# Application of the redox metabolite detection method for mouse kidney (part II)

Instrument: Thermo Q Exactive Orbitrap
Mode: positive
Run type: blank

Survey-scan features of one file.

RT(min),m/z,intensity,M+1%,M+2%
9.85,171.959,2.2e4,-,-
9.85,358.892,2.1e4,-,-
9.88,149.013,2.7e4,-,-
9.88,201.168,2.6e4,-,-
9.88,117.139,2.6e4,-,-
9.88,186.196,2.6e4,-,-
9.88,302.880,2.4e4,-,-
9.88,157.086,2.4e4,-,-
9.88,155.982,2.3e4,-,-
9.88,170.165,2.2e4,-,-
9.88,235.913,2.2e4,-,-
9.88,137.096,2.2e4,-,-
9.88,243.936,2.1e4,-,-
9.90,664.461,3.1e4,-,-
9.90,198.149,2.4e4,-,-
9.90,224.185,2.2e4,-,-
9.90,227.200,1.9e4,-,-
9.93,456.844,3.4e4,-,-
9.93,220.182,2.7e4,-,-
9.93,195.974,2.3e4,-,-
9.93,476.394,2.3e4,-,-
9.95,124.041,2.8e4,-,-
9.95,122.096,2.3e4,-,-
9.98,174.112,3.3e4,-,-
9.98,114.111,3.3e4,-,-
9.98,142.086,2.4e4,-,-
10.00,191.111,2.9e4,-,-
10.00,98.096,2.4e4,-,-
10.00,213.185,2.2e4,-,-
10.04,173.153,2.5e4,-,-
10.04,344.227,2.0e4,-,-
10.04,251.046,2.0e4,-,-
10.08,159.157,2.2e4,-,-
10.11,121.065,2.9e4,-,-
10.15,262.143,3.0e4,-,-
10.19,304.299,2.4e4,-,-
10.22,221.117,2.6e4,-,-
10.22,118.068,2.5e4,-,-
10.26,138.091,3.2e4,-,-
10.26,326.882,3.0e4,-,-
